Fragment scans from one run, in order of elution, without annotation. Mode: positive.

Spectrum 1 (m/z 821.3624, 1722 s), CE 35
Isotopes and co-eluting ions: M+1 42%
494.2213 6
506.2872 24
627.2351 4
659.1326 100
789.1406 14

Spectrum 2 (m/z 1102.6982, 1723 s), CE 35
339.2991 7
485.3800 17
486.1907 20
607.2081 11
608.2910 8
647.2293 31
648.2607 14
665.2653 100
666.3154 53
891.4280 5
892.4308 9
893.3925 9
971.4027 7
989.4487 6
1043.5493 9
1044.5232 17
1083.5603 21
1084.5840 34

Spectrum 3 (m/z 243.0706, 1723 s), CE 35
142.1024 7
170.9402 11
174.9895 9
197.1961 24
198.1393 9
199.1818 20
201.8714 60
203.7631 7
213.7853 13
219.1169 10
219.9238 8
222.1553 6
225.1231 100
226.1265 12
228.0710 15
234.2211 11
235.1800 21
235.9324 40

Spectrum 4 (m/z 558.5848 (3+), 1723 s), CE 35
456.4318 12
462.3535 80
465.8713 13
471.1519 10
471.7911 100
497.5776 5
503.1605 10
503.7878 6
509.2984 8
540.6678 3
543.0762 3
544.1416 4
546.4686 12
547.1585 18
583.3436 4
680.3754 4
706.8947 5

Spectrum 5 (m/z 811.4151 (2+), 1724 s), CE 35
665.9782 13
680.0450 47
681.0240 10
722.6057 11
727.7183 5
736.6052 100
737.5932 14
788.1345 20
792.7932 4
793.4287 5
801.6710 8
994.5283 4
1065.4233 8
1066.4648 5
1164.4816 15
1165.5642 9
1221.5952 8
1222.6646 4

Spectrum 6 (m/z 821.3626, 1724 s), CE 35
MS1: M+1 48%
494.2504 7
506.1902 28
627.0871 3
659.1264 100
789.1077 11

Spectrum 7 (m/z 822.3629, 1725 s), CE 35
494.1489 5
495.1318 3
506.1334 26
507.1972 17
628.0586 4
659.1008 90
660.1100 100
789.2398 14
790.0812 14

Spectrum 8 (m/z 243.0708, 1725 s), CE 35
97.0282 17
113.0910 10
116.0668 8
119.0932 8
131.0411 10
183.0544 12
185.9233 10
197.1493 29
199.0127 9
201.9792 96
209.8637 19
211.0670 16
215.2270 17
221.9697 8
224.9995 100
226.1359 38
229.0412 7
234.1188 31

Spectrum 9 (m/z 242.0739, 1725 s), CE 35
143.0208 6
168.0600 7
169.1049 11
178.0578 8
185.0690 4
195.9029 16
198.0618 14
201.0414 95
204.1190 27
204.9762 17
206.0185 19
214.0553 25
219.0744 20
224.1220 84
225.1629 100
227.0447 6
230.0764 7
234.0708 6

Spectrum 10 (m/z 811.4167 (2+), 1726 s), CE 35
666.0652 12
680.0937 45
681.0352 9
722.6235 12
727.7075 4
736.6356 100
737.4732 25
787.9398 11
788.5920 11
793.1629 8
801.7208 6
994.5035 4
1065.5278 8
1066.5088 5
1164.5042 18
1165.5264 11
1221.5817 6
1222.6573 5

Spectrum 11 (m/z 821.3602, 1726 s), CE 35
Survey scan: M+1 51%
494.1563 6
506.2400 25
627.1559 5
659.1679 100
789.0698 15

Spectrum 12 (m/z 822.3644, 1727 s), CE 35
494.1911 6
495.2444 3
506.1818 26
507.1740 15
627.0629 3
628.2137 3
659.1302 100
660.1270 72
789.1583 14
790.2359 13

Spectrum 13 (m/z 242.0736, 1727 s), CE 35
81.0990 10
144.0800 9
160.0931 10
167.9915 25
198.0718 9
201.1382 48
204.1124 9
206.0302 22
210.1640 9
214.0275 21
218.9731 22
223.2092 10
224.2237 53
225.1293 100
225.9878 10
230.0165 18
232.9809 39
237.8891 11

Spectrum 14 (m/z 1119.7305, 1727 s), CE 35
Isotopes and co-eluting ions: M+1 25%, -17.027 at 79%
790.1847 8
810.9847 28
871.1649 37
888.1567 33
904.6949 30
920.4576 32
938.2181 11
939.8540 47
1014.7819 15
1047.0392 20
1049.2509 30
1073.2861 9
1080.9717 67
1089.6284 100
1101.4170 10

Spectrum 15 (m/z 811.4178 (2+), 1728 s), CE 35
665.7991 14
666.5499 9
679.8129 48
680.5853 61
722.4022 17
723.0588 16
736.2938 100
736.9250 86
737.6216 27
788.0925 39
793.2313 11
794.2317 9
802.0475 10
1065.5530 13
1066.5183 8
1164.4872 28
1165.4954 18
1221.6021 15

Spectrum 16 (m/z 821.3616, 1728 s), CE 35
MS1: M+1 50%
494.2173 5
506.2213 27
627.1771 6
659.1387 100
789.1517 23

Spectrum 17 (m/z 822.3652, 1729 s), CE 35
493.8975 3
494.9760 5
506.1964 19
507.2662 22
627.2382 6
628.2682 6
659.1094 70
660.1480 100
789.1237 13
790.2034 23

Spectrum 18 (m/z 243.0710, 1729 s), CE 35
120.0079 15
135.0702 11
169.1939 19
183.1378 26
186.1383 12
199.0009 13
200.9582 20
201.9789 90
210.1221 16
211.2657 30
214.9136 13
219.9305 36
221.1808 29
222.1089 14
224.2554 14
225.2128 100
234.1029 13
235.2270 12

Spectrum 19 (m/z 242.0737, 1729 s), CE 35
81.0943 8
129.0227 8
184.0803 6
184.9688 7
188.1663 6
192.0847 12
198.2326 24
199.2309 6
201.0440 58
201.9014 14
203.9294 26
206.0770 16
213.2592 15
218.0838 16
218.9106 22
223.9599 100
225.1570 88
226.1015 6

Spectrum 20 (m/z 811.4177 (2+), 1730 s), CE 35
665.7303 6
666.5515 7
679.8137 23
680.5131 26
722.6506 13
727.6706 4
736.5787 100
737.3948 15
788.1765 16
789.1343 4
793.6374 8
801.6648 5
1065.5121 6
1066.5308 5
1164.5398 17
1165.5386 9
1221.6562 6
1222.5928 4

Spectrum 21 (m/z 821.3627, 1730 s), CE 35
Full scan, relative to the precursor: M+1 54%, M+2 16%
494.1306 5
506.2432 28
627.2383 8
659.1096 100
789.1931 26

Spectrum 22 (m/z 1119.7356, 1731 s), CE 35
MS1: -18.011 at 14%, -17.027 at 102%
323.4002 20
482.8480 4
684.3151 19
741.6993 10
810.8236 22
892.6997 4
927.9310 18
932.1583 43
939.5172 9
950.9122 13
957.5271 14
988.6368 53
996.9041 17
1006.2676 6
1067.2361 7
1087.3005 6
1094.0986 100
1102.1500 30

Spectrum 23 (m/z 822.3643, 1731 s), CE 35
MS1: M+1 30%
506.1736 18
507.1896 15
627.1453 4
628.2085 9
659.0845 29
660.1669 100
725.4719 4
789.2993 10
790.2689 33
805.7849 3

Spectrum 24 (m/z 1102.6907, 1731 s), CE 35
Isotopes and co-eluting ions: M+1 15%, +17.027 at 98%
339.2710 8
485.3003 24
486.2293 16
504.3077 6
607.1046 12
608.4515 8
647.2824 33
648.4114 25
665.2776 100
666.2942 84
891.3214 8
892.3611 11
893.3274 9
970.9675 6
1043.6006 10
1044.5192 17
1083.6906 17
1084.7202 43

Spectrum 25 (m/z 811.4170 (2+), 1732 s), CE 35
666.0687 18
679.8549 32
680.5457 31
722.6313 15
727.6199 4
736.5836 100
737.5895 19
788.0943 23
792.7875 4
793.5185 7
801.6761 9
994.4833 5
1065.4869 6
1066.5433 5
1164.5942 19
1165.5426 11
1166.5815 4
1221.5139 7

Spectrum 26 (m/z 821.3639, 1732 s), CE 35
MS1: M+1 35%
506.3128 21
627.3138 8
641.2196 5
659.1049 100
788.3937 5
789.2649 37
802.9074 4

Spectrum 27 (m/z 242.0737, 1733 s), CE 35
116.0770 29
125.1148 30
157.1503 36
168.9788 27
171.2131 27
176.2051 15
190.9957 33
195.9808 63
200.9955 100
204.0440 65
206.1986 25
214.1917 83
218.1671 17
221.2652 86
227.0752 18
229.9393 72
233.2106 24
234.1321 37

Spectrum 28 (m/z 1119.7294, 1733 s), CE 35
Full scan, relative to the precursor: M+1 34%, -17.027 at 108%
638.8076 14
671.0731 13
725.1671 18
739.0318 58
760.0907 37
801.9912 31
807.1879 24
832.7451 25
980.2684 15
987.7858 42
1000.4019 88
1015.8413 28
1029.2145 37
1044.6321 100
1069.2957 26
1101.4680 39
1103.9290 13
1104.6176 79

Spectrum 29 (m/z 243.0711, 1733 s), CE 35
77.0578 7
102.1396 8
129.1457 5
145.1522 12
149.0631 15
172.1201 7
187.0153 16
191.9934 5
198.9559 17
201.9139 44
204.8483 7
207.1907 7
214.1704 8
215.2103 23
219.0059 8
219.9627 11
223.1301 5
225.1164 100

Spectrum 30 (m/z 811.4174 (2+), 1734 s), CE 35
665.8065 8
666.5967 7
680.0875 50
681.1716 7
722.6713 14
727.7062 5
736.6021 100
737.5835 16
788.1019 15
789.0081 4
793.5377 8
994.4562 5
1065.4747 8
1066.5664 4
1164.5638 15
1165.5596 10
1221.6395 7
1222.6851 4

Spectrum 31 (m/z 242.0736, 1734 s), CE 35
116.0411 24
148.9667 10
167.9915 20
182.0937 15
186.0399 11
195.0428 23
196.2203 13
198.0616 22
200.2063 24
201.0765 55
204.0423 60
206.1638 29
213.9565 27
221.2662 100
223.9624 76
225.1768 57
230.1797 73
234.2241 32

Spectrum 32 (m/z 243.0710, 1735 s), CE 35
102.0515 4
116.1342 8
159.1413 10
170.8195 8
173.1987 7
175.0022 5
185.0356 4
187.2152 5
193.1054 5
196.9364 9
199.0539 32
201.8383 56
205.1312 11
211.1931 5
215.0919 21
217.7671 7
225.1030 100
230.8541 8

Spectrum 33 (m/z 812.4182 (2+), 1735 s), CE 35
666.2271 4
667.0756 10
680.2202 18
681.0781 36
722.9423 6
723.6550 9
737.2460 100
738.0768 28
788.9384 17
789.6169 5
794.1595 10
802.7552 9
1066.5762 5
1067.5641 4
1165.5281 9
1166.5374 15
1167.5365 4
1223.6943 5

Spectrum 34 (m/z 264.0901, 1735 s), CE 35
218.0648 4
235.9750 6
246.2435 7
249.0240 100

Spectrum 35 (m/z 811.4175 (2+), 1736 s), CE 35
666.0917 16
680.0821 49
680.8409 7
722.7221 12
723.5427 3
727.8563 5
736.5837 100
737.4995 14
788.0546 14
788.8801 5
793.2020 7
794.1458 5
801.6012 7
1065.5194 8
1164.6317 18
1165.6355 11
1221.6996 9
1222.6447 4

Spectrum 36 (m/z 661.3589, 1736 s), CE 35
251.2532 5
253.2947 100
255.1483 6
271.1963 9
501.2512 6
519.2191 26
617.2901 39
643.3185 5

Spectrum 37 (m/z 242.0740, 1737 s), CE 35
102.0347 18
138.8877 20
152.1815 16
168.0829 16
169.1521 21
189.2098 21
201.0892 67
204.0576 35
206.0251 37
213.1071 21
214.0938 55
221.0225 96
224.1898 40
225.1685 38
229.9797 100
233.0902 16
234.1021 40
234.8614 28

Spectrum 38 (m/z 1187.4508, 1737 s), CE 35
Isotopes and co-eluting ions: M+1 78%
466.8443 5
611.1099 17
647.1824 25
688.3368 13
689.3295 100
733.1628 11
757.0016 5
835.1486 7
878.9684 5
954.5409 8
955.3416 48
993.2119 8
996.2924 16
997.3129 47
1040.5358 7
1041.2682 42
1099.1045 5
1101.2360 24

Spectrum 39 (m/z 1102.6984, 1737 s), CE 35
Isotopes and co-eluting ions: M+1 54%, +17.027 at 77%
339.1727 8
485.3270 26
486.2724 19
487.3672 7
514.3051 7
607.2670 13
608.2897 11
647.2229 31
648.1835 23
665.3137 78
666.3352 100
892.4309 10
893.3047 9
989.5652 6
1043.5007 9
1044.6074 23
1083.4418 6
1084.5004 55

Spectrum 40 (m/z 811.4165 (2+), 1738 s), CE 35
665.8259 6
680.1070 50
681.0330 11
722.3266 8
723.1086 9
727.7153 5
736.5555 100
737.5694 20
788.1083 19
789.0517 6
793.1156 7
794.0573 7
801.6505 9
1065.5242 8
1164.5613 18
1165.5417 8
1221.5320 5
1222.5667 5

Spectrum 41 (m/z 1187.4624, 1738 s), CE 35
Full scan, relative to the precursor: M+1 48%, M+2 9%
363.0539 6
610.4895 7
611.1436 16
647.2766 23
688.5029 14
689.2439 100
733.2195 7
775.2512 9
835.2401 9
953.1849 8
954.6505 18
955.2952 44
992.9846 7
996.3407 16
997.1907 55
1041.2277 43
1101.2019 31
1143.2615 7

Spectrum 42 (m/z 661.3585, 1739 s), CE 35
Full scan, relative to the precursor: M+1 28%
251.3173 4
253.1933 100
255.1962 6
271.2222 10
501.3352 4
519.1844 31
616.7779 9
617.3957 25

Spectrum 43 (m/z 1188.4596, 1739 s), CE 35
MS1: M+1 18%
363.1271 10
611.0155 19
647.1790 18
689.1811 100
690.2170 29
733.1216 12
775.0448 7
835.0393 9
955.1703 46
956.2095 19
997.1360 53
998.3035 19
1041.0999 42
1042.2992 16
1099.2561 7
1101.1425 26
1102.2368 13
1143.0719 7

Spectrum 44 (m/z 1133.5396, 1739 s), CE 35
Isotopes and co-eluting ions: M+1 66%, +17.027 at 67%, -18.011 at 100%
357.3829 8
583.6014 29
675.5840 24
686.2648 7
693.7036 34
784.6757 27
950.8329 21
960.9691 26
998.0325 42
1023.5691 8
1064.8005 29
1110.3802 100
1123.4147 31

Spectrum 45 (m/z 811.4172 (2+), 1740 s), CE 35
666.1362 11
680.0840 49
681.0363 9
722.4257 8
723.0745 10
727.7682 4
736.6094 100
737.4783 21
788.1383 18
793.7018 8
801.7700 7
994.5112 4
1065.5266 6
1164.5803 16
1165.5640 10
1166.6680 5
1221.4873 7
1222.6202 5

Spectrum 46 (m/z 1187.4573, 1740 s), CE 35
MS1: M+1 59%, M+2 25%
363.0880 8
586.9712 7
611.0035 14
647.2006 21
688.6852 31
689.3924 100
733.0936 13
775.0709 8
835.1385 12
879.1219 8
953.1119 8
954.5170 14
955.2953 51
996.2642 17
997.1831 59
1041.1101 61
1101.2463 25
1139.2864 6

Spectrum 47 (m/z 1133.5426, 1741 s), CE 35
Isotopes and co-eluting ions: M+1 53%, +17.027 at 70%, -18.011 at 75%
426.5008 11
438.2562 12
486.0396 10
555.1843 4
738.3935 5
991.8685 15
1043.1300 10
1044.1755 13
1093.6057 8
1097.2771 5
1101.7109 100
1102.3118 40
1116.0972 3

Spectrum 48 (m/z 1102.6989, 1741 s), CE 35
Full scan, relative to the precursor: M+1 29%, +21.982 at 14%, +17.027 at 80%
339.2841 7
485.2773 21
486.2096 20
504.3237 7
514.3862 6
607.2599 9
647.3195 29
648.3641 29
665.3064 100
666.3743 87
745.5417 6
892.3553 16
893.3999 7
971.4865 5
1043.3223 9
1044.4899 21
1083.5981 17
1084.5911 45

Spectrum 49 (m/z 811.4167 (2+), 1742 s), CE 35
666.0777 13
680.0899 48
681.0065 9
722.3906 7
723.1368 9
728.0439 4
736.5721 100
737.5128 18
788.1572 22
793.6263 8
801.7088 6
994.4605 4
1065.4376 6
1066.5248 5
1164.5695 17
1165.6016 10
1221.5032 7
1222.6414 4

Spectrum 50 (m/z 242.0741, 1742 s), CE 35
102.1158 13
112.1497 11
132.1368 10
139.1050 12
183.1972 12
184.0160 13
185.0865 13
193.0808 25
198.0940 12
201.0214 98
204.0145 69
214.1236 57
216.0146 27
219.0608 19
222.2803 31
223.8993 100
225.0243 43
233.1191 49

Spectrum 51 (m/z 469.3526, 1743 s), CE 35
304.7172 16
335.7336 15
352.9813 14
355.0070 22
375.1871 15
381.1662 18
391.0653 14
423.0807 26
424.3556 14
425.0502 64
425.9392 20
427.9056 26
437.9292 15
451.1403 63
452.2369 26
452.9813 100
454.0615 48
455.0799 14

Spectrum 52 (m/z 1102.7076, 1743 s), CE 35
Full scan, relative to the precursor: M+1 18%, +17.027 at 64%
339.3341 7
485.3042 18
486.2991 17
487.2492 9
607.4684 10
608.4326 9
647.2573 20
648.3293 23
665.2709 92
666.2261 100
892.3633 11
893.3535 10
971.6865 5
989.3439 7
1043.5256 6
1044.4844 23
1083.4045 9
1084.6511 37

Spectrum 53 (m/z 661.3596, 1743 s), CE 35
211.1415 5
251.2686 7
253.2261 100
255.2050 5
271.2086 17
295.2072 4
377.4208 5
395.2475 4
501.2548 7
519.2839 29
615.8218 4
617.1749 40
629.1397 3
631.0201 3
643.2791 6
646.9426 5

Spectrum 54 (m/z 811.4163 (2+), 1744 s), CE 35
665.8620 11
666.5521 10
680.0972 84
681.1083 12
722.7157 25
736.3084 90
737.0442 100
788.1250 36
789.0865 8
793.2288 13
794.0577 8
802.0334 8
1065.4312 12
1066.4636 7
1164.5753 25
1165.5601 16
1221.5360 9
1222.6230 8

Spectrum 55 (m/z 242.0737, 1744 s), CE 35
132.9287 10
155.9016 19
165.9741 33
176.0449 36
177.8927 15
186.2119 27
196.1219 31
198.0033 27
200.9741 25
203.9703 32
206.2279 25
210.0316 20
214.0977 75
224.0669 100
225.0746 18
227.1022 47
230.0399 27
232.9443 75

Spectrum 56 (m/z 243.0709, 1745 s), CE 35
117.0373 5
131.0965 7
147.1816 11
185.8651 8
187.1434 11
197.1621 29
200.8009 6
202.0719 55
207.2130 16
210.9640 12
222.1750 13
224.1543 7
225.1156 100
227.8970 11
229.9724 10
231.2039 7
233.8864 23
235.1469 47

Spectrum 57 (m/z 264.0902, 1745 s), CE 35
218.0454 4
235.8580 4
246.1068 5
248.9266 100

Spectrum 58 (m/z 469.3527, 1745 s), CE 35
195.2383 8
295.0599 13
353.0488 9
355.0600 27
371.1598 11
380.8733 18
383.1542 13
394.7953 8
411.9279 8
423.0262 17
424.8526 51
426.0007 27
428.0258 8
440.7746 8
450.9815 32
452.9236 100
453.9770 32
454.7626 15

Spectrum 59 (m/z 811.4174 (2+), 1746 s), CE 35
666.0592 21
680.1028 84
681.0001 15
722.4135 13
723.0745 13
727.7337 7
736.3832 96
737.0851 100
788.0741 29
789.1049 10
793.6068 14
801.6893 17
994.5615 7
1065.5005 11
1164.5735 29
1165.5933 18
1221.5481 12
1222.6135 7

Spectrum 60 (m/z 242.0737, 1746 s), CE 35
126.0805 14
139.9679 13
141.1481 11
157.1878 33
183.1843 12
185.1858 25
186.1671 17
195.9869 13
204.2072 66
205.2033 23
205.9546 17
210.2414 46
214.0416 33
215.1668 12
221.1882 74
223.9733 100
225.0151 45
233.2545 10

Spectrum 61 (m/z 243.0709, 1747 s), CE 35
102.0969 13
143.1074 9
145.0687 15
173.1068 9
183.1710 17
186.9973 16
196.9786 14
198.9434 28
199.8293 16
201.1863 14
202.0162 55
215.1721 25
220.1316 35
225.2335 100
227.2419 59
228.8179 13
234.0894 20
235.2653 47

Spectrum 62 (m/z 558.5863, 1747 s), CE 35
456.4199 10
462.3947 84
465.8292 11
471.7191 100
503.3630 14
504.1190 4
509.4566 7
537.4386 4
546.8747 27

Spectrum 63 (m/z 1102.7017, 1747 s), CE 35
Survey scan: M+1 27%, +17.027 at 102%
339.0923 12
485.2539 24
486.2033 31
487.2831 7
607.4427 12
608.4111 11
638.4133 6
647.2817 31
648.3101 37
665.3499 96
666.2872 100
891.4165 9
892.4855 11
893.4537 10
971.4719 11
989.5615 9
1044.5293 31
1084.6147 60

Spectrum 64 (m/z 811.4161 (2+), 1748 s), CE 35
666.0806 12
679.8304 29
680.6190 28
722.5752 13
736.5995 100
737.5270 15
788.1279 17
789.1516 4
793.1268 7
793.9911 5
802.0461 5
994.4487 5
1065.5027 8
1066.5177 4
1164.5803 16
1165.5282 11
1221.5314 6
1222.5624 6

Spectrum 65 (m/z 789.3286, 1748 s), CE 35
606.3297 5
632.2338 5
634.4814 8
635.3079 19
636.3600 37
667.1960 93
668.2755 100
695.2888 6
739.1732 6
753.1979 22
757.1933 72
771.3093 4

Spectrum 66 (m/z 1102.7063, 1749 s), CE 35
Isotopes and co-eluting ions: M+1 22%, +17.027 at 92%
339.1672 8
485.2467 14
486.2406 20
487.1859 7
504.3119 7
607.1592 11
647.2629 19
648.3646 30
665.2861 74
666.2360 100
892.4476 21
893.5090 9
971.1691 10
989.3411 7
1044.2100 39
1074.3201 7
1083.6582 7
1084.6222 42

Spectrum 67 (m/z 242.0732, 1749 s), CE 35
176.0001 10
183.0400 26
185.2323 15
194.9829 7
196.0411 41
199.0504 37
201.0688 97
201.9258 6
204.0151 33
206.0661 53
207.0979 8
212.2277 15
214.1151 53
218.9328 12
224.0463 100
225.1659 26
230.1888 24
235.1374 19

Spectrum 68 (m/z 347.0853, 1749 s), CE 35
193.2313 8
225.2485 5
250.1291 6
259.2392 6
282.9021 9
287.2076 7
300.3683 6
301.0971 22
302.0557 7
305.3629 12
318.0195 5
319.1155 5
320.0268 4
321.8632 6
328.1420 100
329.1775 31
330.9629 5
337.7201 6

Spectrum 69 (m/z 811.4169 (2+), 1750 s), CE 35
666.0601 23
680.0577 79
681.0372 15
722.6658 22
727.6815 7
736.3473 100
737.0535 100
787.8047 13
788.4118 14
793.6279 14
801.6586 13
994.4291 7
1065.5146 12
1066.4846 7
1164.4987 28
1165.5192 16
1221.5942 11
1222.6055 7

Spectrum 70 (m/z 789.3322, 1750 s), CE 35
592.2777 4
606.1300 5
632.2193 6
634.2260 6
635.3766 26
636.3613 26
667.1826 98
668.2493 100
695.2642 7
713.2457 4
721.3489 4
739.2023 9
753.1229 20
757.1940 68
771.2441 5

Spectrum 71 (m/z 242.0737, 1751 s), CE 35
93.9732 15
115.9724 18
147.1888 9
153.0915 13
169.1214 15
172.0544 22
176.1105 13
196.1697 24
196.9929 37
200.8145 100
203.9841 12
205.9041 77
210.7766 9
213.8864 44
214.9012 14
226.1196 23
230.0607 21
232.8671 72

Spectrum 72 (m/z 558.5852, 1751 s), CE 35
456.2655 9
462.3339 78
463.0801 6
465.4501 7
466.2173 7
471.7262 100
497.9457 4
503.6930 15
509.3094 8
537.4855 3
541.1441 4
543.7069 3
546.3183 4
547.0314 23

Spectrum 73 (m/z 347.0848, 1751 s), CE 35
189.0556 7
226.2311 5
272.9584 5
282.2830 6
297.0172 6
300.7855 44
301.8585 14
306.0168 11
309.1460 6
310.3306 11
317.3366 7
318.2514 5
319.9388 8
322.0009 14
324.7304 12
328.2027 100
329.2262 23
331.9157 12

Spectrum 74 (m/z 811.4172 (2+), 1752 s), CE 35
665.8229 6
666.5405 7
680.0494 46
681.0295 8
722.6325 11
728.0238 4
736.6022 100
737.5189 12
788.1057 18
793.1998 7
794.1737 4
801.7754 6
1065.5061 7
1066.5237 4
1164.5675 16
1165.5510 11
1221.5243 6
1222.5941 4

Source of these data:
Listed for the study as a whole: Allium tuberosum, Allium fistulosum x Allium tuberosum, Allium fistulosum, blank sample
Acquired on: LTQ-FT (Thermo Fisher Scientific)
Sample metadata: tissue: leaf; organism: Allium fistulosum x Allium tuberosum; cultivar: Nakamidori
Project: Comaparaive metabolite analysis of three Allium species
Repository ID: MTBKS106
